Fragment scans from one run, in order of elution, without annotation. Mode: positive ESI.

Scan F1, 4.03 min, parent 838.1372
#m/e	intensity
245.117	1.000
246.121	0.104
340.161	0.096
342.177	0.133
453.247	0.177
455.267	0.158
583.325	0.272
638.345	0.107
653.368	0.217
827.429	0.135

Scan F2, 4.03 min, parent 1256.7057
#m/e	intensity
226.123	0.113
245.116	0.706
373.173	0.115
583.324	0.508
584.328	0.177
653.366	0.333
654.366	0.110
827.428	1.000
828.435	0.551
829.445	0.107

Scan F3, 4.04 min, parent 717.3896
#m/e	intensity
169.138	0.318
245.117	1.000
246.116	0.148
310.143	0.273
342.185	0.142
381.218	0.371
409.209	0.513
455.264	0.230
508.279	0.428
583.324	0.462

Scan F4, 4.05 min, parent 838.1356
#m/e	intensity
245.115	1.000
340.169	0.094
342.182	0.097
453.245	0.194
455.272	0.091
545.800	0.092
583.326	0.329
584.324	0.122
653.368	0.134
827.432	0.170

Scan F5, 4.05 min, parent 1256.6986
#m/e	intensity
245.116	0.804
246.119	0.111
373.172	0.132
455.267	0.162
583.324	0.616
584.325	0.189
653.360	0.380
654.363	0.131
827.430	1.000
828.430	0.438

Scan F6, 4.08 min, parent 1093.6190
#m/e	intensity
227.104	0.096
344.183	1.000
345.192	0.122
454.232	0.073
583.327	0.245
584.325	0.085
638.349	0.071
926.498	0.422
927.501	0.232
928.516	0.099

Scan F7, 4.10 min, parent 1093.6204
#m/e	intensity
199.111	0.075
227.106	0.145
344.183	1.000
345.187	0.176
472.241	0.096
583.324	0.220
584.327	0.101
926.496	0.313
927.502	0.237
1032.605	0.097

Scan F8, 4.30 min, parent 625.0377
#m/e	intensity
393.972	0.020
475.994	0.023
477.990	0.041
540.007	0.107
558.017	0.041
622.029	1.000
623.032	0.189

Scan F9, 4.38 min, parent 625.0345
#m/e	intensity
475.994	0.024
477.991	0.038
540.007	0.102
558.016	0.041
622.029	1.000
623.032	0.195

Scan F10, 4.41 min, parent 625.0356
#m/e	intensity
477.989	0.035
540.006	0.101
558.017	0.035
622.029	1.000
623.032	0.188

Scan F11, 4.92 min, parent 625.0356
#m/e	intensity
475.994	0.020
477.989	0.038
540.006	0.102
558.016	0.034
622.029	1.000
623.032	0.190

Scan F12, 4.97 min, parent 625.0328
#m/e	intensity
475.994	0.022
477.990	0.039
540.006	0.103
558.017	0.040
622.029	1.000
623.032	0.190

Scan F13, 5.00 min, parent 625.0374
#m/e	intensity
393.972	0.020
475.994	0.021
477.991	0.039
540.006	0.108
558.016	0.038
622.029	1.000
623.032	0.188

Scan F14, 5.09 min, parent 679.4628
#m/e	intensity
679.394	0.054
679.460	1.000

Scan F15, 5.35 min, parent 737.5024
#m/e	intensity
737.363	0.027
737.503	1.000

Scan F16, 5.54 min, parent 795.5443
#m/e	intensity
795.543	1.000

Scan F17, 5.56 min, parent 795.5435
#m/e	intensity
795.544	1.000

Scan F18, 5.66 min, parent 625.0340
#m/e	intensity
475.994	0.022
477.990	0.040
540.006	0.104
558.016	0.040
622.029	1.000
623.033	0.192

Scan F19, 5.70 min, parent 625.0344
#m/e	intensity
475.993	0.026
477.990	0.040
540.007	0.104
558.017	0.038
622.030	1.000
623.032	0.193

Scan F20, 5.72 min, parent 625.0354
#m/e	intensity
393.972	0.023
475.995	0.022
477.991	0.040
540.008	0.107
558.017	0.039
622.030	1.000
623.033	0.199

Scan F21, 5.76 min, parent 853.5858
#m/e	intensity
853.586	1.000

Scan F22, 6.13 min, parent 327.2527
#m/e	intensity
77.013	0.054
327.254	1.000

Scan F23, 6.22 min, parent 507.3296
#m/e	intensity
200.108	0.026
507.331	1.000

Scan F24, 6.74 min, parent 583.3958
#m/e	intensity
117.097	0.040
368.356	0.104
369.356	0.040
558.018	0.099
583.394	1.000

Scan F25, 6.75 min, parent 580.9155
#m/e	intensity
117.093	0.248
311.299	0.317
368.356	1.000
369.364	0.328

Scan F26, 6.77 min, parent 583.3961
#m/e	intensity
117.100	0.036
311.289	0.033
368.354	0.203
369.357	0.054
558.017	0.125
583.395	1.000

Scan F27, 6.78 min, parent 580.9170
#m/e	intensity
123.119	0.304
175.135	0.205
368.355	1.000
369.357	0.364

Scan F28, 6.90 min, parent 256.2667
#m/e	intensity
74.066	0.033
88.081	0.083
102.098	0.086
115.969	0.105
116.111	0.071
116.977	0.027
256.267	1.000

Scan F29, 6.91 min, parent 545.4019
#m/e	intensity
528.479	0.045
545.404	1.000

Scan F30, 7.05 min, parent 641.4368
#m/e	intensity
641.370	0.087
641.439	1.000

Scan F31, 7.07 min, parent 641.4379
#m/e	intensity
117.096	0.042
175.135	0.021
233.177	0.021
283.264	0.017
291.222	0.013
641.438	1.000

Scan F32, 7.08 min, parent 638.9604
#m/e	intensity
117.097	0.792
175.136	1.000
186.125	0.332
233.179	0.506
429.282	0.452
621.422	0.378

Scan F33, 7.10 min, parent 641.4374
#m/e	intensity
117.095	0.040
175.137	0.021
233.181	0.014
283.269	0.012
313.202	0.015
641.437	1.000

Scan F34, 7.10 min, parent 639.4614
#m/e	intensity
117.097	1.000
175.136	0.597
233.178	0.234
283.268	0.261
291.216	0.237
331.207	0.356

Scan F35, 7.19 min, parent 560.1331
#m/e	intensity
224.067	0.103
225.067	0.106
227.044	0.096
287.010	0.103
288.009	0.103
301.064	0.116
357.070	0.151
358.069	0.193
359.064	0.086
560.133	1.000

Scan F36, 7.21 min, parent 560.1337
#m/e	intensity
73.054	0.085
223.066	0.149
224.074	0.092
225.060	0.149
227.043	0.093
355.070	0.076
356.071	0.079
357.074	0.084
358.068	0.178
560.134	1.000

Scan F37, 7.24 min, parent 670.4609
#m/e	intensity
117.095	0.047
118.101	0.012
175.139	0.035
186.129	0.019
312.293	0.013
667.797	0.023
670.458	1.000

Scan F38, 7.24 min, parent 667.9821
#m/e	intensity
117.096	1.000
175.136	0.559
233.179	0.276
291.220	0.352
505.334	0.209
622.025	0.335

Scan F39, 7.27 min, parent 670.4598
#m/e	intensity
117.094	0.023
133.094	0.010
175.136	0.040
186.125	0.013
313.204	0.014
389.253	0.012
667.459	0.011
667.794	0.013
668.124	0.011
670.458	1.000

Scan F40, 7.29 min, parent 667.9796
#m/e	intensity
99.087	0.270
117.096	1.000
132.106	0.200
175.138	0.660
233.177	0.270
255.163	0.219
389.258	0.214
429.284	0.366
447.294	0.265
505.333	0.294

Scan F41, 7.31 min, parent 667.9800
#m/e	intensity
117.096	0.845
157.108	0.318
175.138	1.000
186.132	0.504
233.178	0.399
389.252	0.419
496.261	0.345

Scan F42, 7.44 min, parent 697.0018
#m/e	intensity
117.095	1.000
118.100	0.320
157.108	0.143
175.136	0.855
233.177	0.498
291.218	0.170
313.200	0.214
389.250	0.189
429.291	0.226
447.287	0.148

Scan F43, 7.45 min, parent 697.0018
#m/e	intensity
117.096	1.000
175.136	0.725
186.128	0.200
233.177	0.363
255.159	0.157
313.197	0.179
389.251	0.126

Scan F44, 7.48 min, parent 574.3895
#m/e	intensity
157.126	0.047
572.026	0.068
574.389	1.000

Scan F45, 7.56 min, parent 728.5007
#m/e	intensity
117.096	0.070
157.107	0.016
175.139	0.051
186.128	0.029
215.151	0.019
233.177	0.031
389.255	0.016
685.438	0.019
686.432	0.017
728.499	1.000

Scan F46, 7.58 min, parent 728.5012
#m/e	intensity
99.083	0.008
117.096	0.041
175.139	0.036
186.128	0.009
233.178	0.010
313.198	0.012
429.279	0.008
685.445	0.011
686.435	0.009
728.502	1.000

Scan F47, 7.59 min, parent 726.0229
#m/e	intensity
117.095	1.000
157.129	0.182
175.137	0.583
186.129	0.454
233.181	0.379
291.223	0.310
371.240	0.185
389.256	0.174
429.285	0.175
685.438	0.174

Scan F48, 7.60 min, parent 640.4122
#m/e	intensity
87.048	0.101
617.410	0.070
617.910	0.068
640.413	1.000

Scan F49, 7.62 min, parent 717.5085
#m/e	intensity
115.080	0.143
117.096	1.000
157.124	0.086
175.137	0.499
186.128	0.165
233.179	0.288
291.219	0.135
447.293	0.105
505.336	0.100
563.380	0.095

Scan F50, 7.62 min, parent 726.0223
#m/e	intensity
117.096	1.000
175.137	0.852
176.146	0.180
186.129	0.309
215.150	0.200
233.180	0.469
313.200	0.183
371.245	0.188
447.295	0.173
685.440	0.171

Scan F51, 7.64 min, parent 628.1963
#m/e	intensity
223.067	0.608
225.047	0.224
285.012	0.379
299.064	0.539
300.065	0.140
355.073	1.000
356.073	0.352
357.071	0.203
359.032	0.238
371.104	0.219

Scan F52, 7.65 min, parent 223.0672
#m/e	intensity
117.981	0.058
151.028	0.088
191.005	0.399
192.001	0.070
196.977	0.088
207.035	0.689
209.016	1.000
210.016	0.132
211.012	0.169

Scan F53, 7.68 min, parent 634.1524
#m/e	intensity
224.070	0.249
225.063	0.334
299.064	0.270
301.062	0.255
355.069	0.237
356.073	0.251
357.077	0.658
358.077	0.350
359.071	0.325
634.154	1.000

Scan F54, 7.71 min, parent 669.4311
#m/e	intensity
87.050	0.075
125.099	0.033
175.139	0.022
203.127	0.024
227.130	0.023
623.040	0.021
646.431	0.039
646.932	0.035
667.448	0.034
669.433	1.000

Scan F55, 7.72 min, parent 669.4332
#m/e	intensity
87.051	0.104
203.134	0.036
227.133	0.036
261.172	0.035
397.225	0.037
646.431	0.057
646.935	0.061
667.464	0.090
667.794	0.076
669.433	1.000

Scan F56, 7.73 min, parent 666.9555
#m/e	intensity
87.048	1.000
117.095	0.362
203.131	0.205
227.129	0.257
399.241	0.208
622.038	0.276
646.430	0.487
646.927	0.357

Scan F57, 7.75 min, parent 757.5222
#m/e	intensity
81.037	0.014
117.097	0.055
175.138	0.035
186.128	0.030
215.151	0.023
233.178	0.031
244.170	0.013
371.247	0.014
389.249	0.012
757.523	1.000

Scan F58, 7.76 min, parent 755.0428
#m/e	intensity
117.096	0.743
175.137	1.000
186.130	0.178
215.146	0.247
233.178	0.444
291.218	0.159
331.212	0.196
710.396	0.286
711.380	0.841
712.383	0.554

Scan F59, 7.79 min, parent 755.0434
#m/e	intensity
81.037	0.156
99.086	0.135
117.096	1.000
175.137	0.999
186.126	0.337
233.179	0.598
621.415	0.130
710.381	0.244
711.379	0.476
712.383	0.228

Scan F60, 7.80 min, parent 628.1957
#m/e	intensity
223.068	0.485
225.047	0.169
285.011	0.344
299.064	0.521
300.067	0.142
355.072	1.000
356.072	0.350
357.071	0.177
359.030	0.200
371.104	0.213

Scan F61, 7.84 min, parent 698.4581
#m/e	intensity
87.048	0.075
200.127	0.022
203.132	0.036
299.072	0.031
675.450	0.043
675.944	0.039
698.451	1.000

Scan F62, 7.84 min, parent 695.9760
#m/e	intensity
87.050	1.000
203.132	0.259
675.449	0.350
675.959	0.278
693.467	0.267

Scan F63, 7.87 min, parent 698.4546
#m/e	intensity
87.048	0.072
675.449	0.054
675.968	0.020
676.454	0.024
696.122	0.021
698.454	1.000

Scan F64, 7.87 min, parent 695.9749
#m/e	intensity
87.050	1.000
145.088	0.175
203.131	0.300
229.146	0.267
675.454	0.385
675.947	0.375
693.462	0.265

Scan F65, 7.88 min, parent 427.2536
#m/e	intensity
179.004	0.411
180.984	0.384
194.999	0.515
197.016	1.000
198.995	0.601
213.010	0.855
214.992	0.607
229.005	0.878
265.077	0.541
427.252	0.980

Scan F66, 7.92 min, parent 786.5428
#m/e	intensity
81.037	0.021
99.087	0.016
115.083	0.018
117.095	0.038
175.138	0.084
186.129	0.024
233.176	0.036
429.287	0.017
784.862	0.021
786.542	1.000

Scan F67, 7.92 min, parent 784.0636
#m/e	intensity
117.095	1.000
157.107	0.394
175.137	0.794
186.126	0.488
233.179	0.892
244.171	0.289
371.252	0.296

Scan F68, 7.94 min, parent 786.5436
#m/e	intensity
87.050	0.010
115.077	0.010
117.096	0.063
175.136	0.067
186.129	0.015
215.149	0.010
233.180	0.035
291.224	0.016
313.204	0.008
786.542	1.000

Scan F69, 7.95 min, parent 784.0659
#m/e	intensity
117.096	1.000
157.127	0.166
175.136	0.823
186.129	0.533
215.148	0.243
233.177	0.434
234.183	0.131
291.220	0.271
389.259	0.141
429.287	0.145

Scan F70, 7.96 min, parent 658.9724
#m/e	intensity
99.085	0.237
117.095	0.171
157.127	1.000
177.124	0.232
215.165	0.211
429.290	0.222

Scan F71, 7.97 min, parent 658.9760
#m/e	intensity
99.088	0.266
117.096	0.283
136.065	0.388
157.128	1.000
429.284	0.309

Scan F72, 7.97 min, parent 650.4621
#m/e	intensity
99.084	0.056
115.081	0.070
147.121	0.090
157.127	0.377
215.171	0.063
347.178	0.092
371.241	0.065
441.300	0.131
647.459	1.000
648.460	0.540

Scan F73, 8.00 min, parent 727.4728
#m/e	intensity
87.050	0.124
117.097	0.024
203.129	0.048
291.218	0.021
399.231	0.022
417.260	0.020
704.469	0.027
704.970	0.038
727.475	1.000

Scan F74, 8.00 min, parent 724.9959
#m/e	intensity
87.050	1.000
117.097	0.153
186.133	0.165
200.123	0.161
203.129	0.267
704.463	0.257
704.982	0.150

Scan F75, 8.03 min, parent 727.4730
#m/e	intensity
87.049	0.068
203.131	0.035
223.065	0.029
704.471	0.042
727.474	1.000

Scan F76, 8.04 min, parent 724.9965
#m/e	intensity
87.050	1.000
175.137	0.261
632.403	0.207
685.440	0.281
721.365	0.229

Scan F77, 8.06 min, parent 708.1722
#m/e	intensity
223.067	0.343
225.064	0.243
300.067	0.245
301.062	0.301
355.072	0.295
356.073	0.469
357.071	0.712
358.070	0.395
361.028	0.228
708.168	1.000

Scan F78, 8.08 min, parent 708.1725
#m/e	intensity
223.068	0.289
224.066	0.268
225.066	0.257
299.067	0.251
301.063	0.424
355.070	0.280
356.073	0.394
357.071	0.617
358.071	0.527
708.170	1.000

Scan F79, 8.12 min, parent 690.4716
#m/e	intensity
117.093	0.019
157.125	0.091
215.168	0.019
669.454	0.027
686.799	0.058
687.137	0.146
687.477	0.095
687.813	0.033
688.140	0.042
690.474	1.000

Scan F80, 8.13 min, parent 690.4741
#m/e	intensity
117.094	0.018
157.126	0.071
190.906	0.023
669.959	0.014
686.803	0.042
687.142	0.071
687.475	0.101
687.808	0.049
688.150	0.014
690.473	1.000

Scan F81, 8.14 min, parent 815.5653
#m/e	intensity
117.096	0.046
118.100	0.013
157.107	0.016
175.137	0.038
186.128	0.022
215.151	0.024
233.177	0.064
291.220	0.019
389.253	0.014
815.564	1.000

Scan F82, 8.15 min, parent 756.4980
#m/e	intensity
87.048	0.134
117.097	0.033
261.171	0.046
417.246	0.029
734.502	0.033
756.494	1.000

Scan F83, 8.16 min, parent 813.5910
#m/e	intensity
117.096	0.737
175.136	1.000
186.126	0.550
215.152	0.156
233.179	0.374
244.168	0.192
291.212	0.230
313.202	0.134
429.288	0.134
487.326	0.128

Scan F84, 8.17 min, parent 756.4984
#m/e	intensity
81.036	0.034
87.049	0.073
117.097	0.032
203.130	0.056
733.499	0.040
756.496	1.000

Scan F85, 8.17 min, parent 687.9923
#m/e	intensity
99.084	0.415
115.080	0.387
117.098	1.000
157.126	0.733
190.905	0.848
224.068	0.410
355.067	0.350
686.124	0.465
686.453	0.839

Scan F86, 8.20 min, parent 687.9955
#m/e	intensity
99.085	0.642
117.095	0.626
157.127	0.679
190.905	1.000
223.065	0.437
356.072	0.484
359.024	0.510
685.430	0.647
686.453	0.531

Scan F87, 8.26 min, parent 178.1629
#m/e	intensity
91.058	0.055
136.116	0.086
148.117	0.102
149.124	1.000
150.126	0.072
178.162	0.562

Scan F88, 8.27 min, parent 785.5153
#m/e	intensity
87.049	0.115
200.128	0.052
203.132	0.045
785.518	1.000

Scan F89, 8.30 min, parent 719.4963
#m/e	intensity
157.124	0.058
551.328	0.040
607.390	0.061
663.455	0.035
719.494	1.000

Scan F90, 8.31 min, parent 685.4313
#m/e	intensity
175.137	0.046
190.905	0.067
685.438	1.000

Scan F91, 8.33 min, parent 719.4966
#m/e	intensity
157.126	0.063
495.267	0.062
496.271	0.023
551.328	0.092
552.338	0.019
607.396	0.106
608.360	0.023
608.398	0.033
663.454	0.058
719.495	1.000

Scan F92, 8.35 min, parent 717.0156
#m/e	intensity
99.087	0.288
157.127	1.000
158.130	0.236
353.230	0.258

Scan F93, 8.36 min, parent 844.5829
#m/e	intensity
117.097	0.080
175.135	0.057
291.216	0.027
331.209	0.044
844.582	1.000

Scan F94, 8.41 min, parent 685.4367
#m/e	intensity
685.437	1.000

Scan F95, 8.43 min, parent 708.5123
#m/e	intensity
495.269	0.744
551.332	0.739
552.330	0.255
607.394	0.853
608.394	0.495
663.455	1.000
664.457	0.437
706.152	0.835
706.486	0.868
706.822	0.678

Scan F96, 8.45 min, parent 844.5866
#m/e	intensity
442.027	0.069
842.122	0.057
844.582	1.000

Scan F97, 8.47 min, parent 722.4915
#m/e	intensity
495.264	0.304
551.333	0.375
552.331	0.108
607.389	0.337
608.399	0.129
663.454	0.244
664.460	0.099
685.437	1.000
686.441	0.196
719.995	0.088

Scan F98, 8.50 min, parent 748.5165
#m/e	intensity
99.087	0.035
157.127	0.060
691.913	0.036
748.517	1.000

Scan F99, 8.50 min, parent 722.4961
#m/e	intensity
495.269	0.271
551.330	0.296
552.334	0.149
607.393	0.214
608.393	0.227
663.457	0.285
664.450	0.141
685.437	1.000
686.438	0.219
720.490	0.077

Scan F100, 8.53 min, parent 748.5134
#m/e	intensity
99.085	0.049
157.127	0.073
551.331	0.037
663.461	0.034
748.513	1.000

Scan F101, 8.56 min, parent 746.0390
#m/e	intensity
99.087	0.430
157.127	1.000

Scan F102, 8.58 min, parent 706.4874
#m/e	intensity
117.096	0.089
175.136	0.082
357.067	0.076
551.333	0.163
607.391	0.133
663.453	0.158
664.461	0.083
704.467	0.130
704.969	0.100
706.485	1.000

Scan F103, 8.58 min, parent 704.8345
#m/e	intensity
117.096	0.363
223.063	0.329
224.068	0.287
285.014	0.351
299.062	0.460
355.070	1.000
356.072	0.441
357.065	0.322
551.332	0.415
607.396	0.360

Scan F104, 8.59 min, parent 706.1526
#m/e	intensity
175.136	0.102
355.071	0.100
356.074	0.122
357.073	0.098
495.266	0.101
551.324	0.093
607.393	0.113
663.455	0.117
704.472	0.122
706.154	1.000

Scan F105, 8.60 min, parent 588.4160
#m/e	intensity
117.094	0.425
232.117	0.412
558.014	1.000

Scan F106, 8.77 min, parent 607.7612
#m/e	intensity
604.416	0.741
605.408	1.000

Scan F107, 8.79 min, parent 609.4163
#m/e	intensity
87.048	0.042
117.097	0.037
175.141	0.025
604.152	0.022
609.415	1.000

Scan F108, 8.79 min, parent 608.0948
#m/e	intensity
117.097	0.844
175.136	0.697
233.172	0.705
605.358	1.000

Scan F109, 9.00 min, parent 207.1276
#m/e	intensity
83.065	0.441
106.069	0.055
124.092	0.380
148.091	1.000
149.096	0.103
150.068	0.056
165.117	0.367

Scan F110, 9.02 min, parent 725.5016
#m/e	intensity
117.096	0.133
725.502	1.000

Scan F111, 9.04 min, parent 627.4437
#m/e	intensity
117.096	0.224
175.135	0.216
223.063	0.150
225.053	0.183
299.065	0.350
355.068	0.472
356.072	0.191
624.033	1.000
625.037	0.346
625.311	0.180

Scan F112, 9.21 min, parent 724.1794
#m/e	intensity
117.096	1.000
175.137	0.645
409.267	0.452

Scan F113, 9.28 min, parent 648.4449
#m/e	intensity
117.095	0.062
175.136	0.045
608.421	1.000
609.425	0.391
610.422	0.082
646.425	0.085
648.443	0.719

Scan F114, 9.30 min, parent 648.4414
#m/e	intensity
117.097	0.048
233.177	0.028
313.219	0.026
608.326	0.031
608.424	0.496
609.424	0.129
610.436	0.027
646.432	0.064
646.925	0.030
648.445	1.000

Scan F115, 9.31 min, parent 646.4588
#m/e	intensity
107.973	0.081
117.096	0.315
175.137	0.176
186.127	0.096
255.162	0.093
608.422	1.000
609.425	0.174

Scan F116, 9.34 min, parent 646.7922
#m/e	intensity
81.037	0.317
117.097	0.924
175.137	0.623
233.178	0.490
429.286	0.377
608.416	1.000

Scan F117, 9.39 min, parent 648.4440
#m/e	intensity
115.080	0.015
117.095	0.042
175.138	0.056
186.130	0.042
389.258	0.015
409.270	0.016
447.291	0.022
608.416	0.018
646.432	0.032
648.443	1.000

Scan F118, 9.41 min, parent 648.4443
#m/e	intensity
117.095	0.055
175.134	0.025
186.126	0.027
215.150	0.017
233.179	0.021
380.262	0.015
447.293	0.020
646.434	0.016
646.930	0.019
648.444	1.000

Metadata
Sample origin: Staphylococcus aureus
Instrument: maXis
Preparation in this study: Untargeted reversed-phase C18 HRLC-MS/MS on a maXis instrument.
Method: RP-C18 untargeted HRLC-MS/MS, maXis
Medium: CA-MHB
Project: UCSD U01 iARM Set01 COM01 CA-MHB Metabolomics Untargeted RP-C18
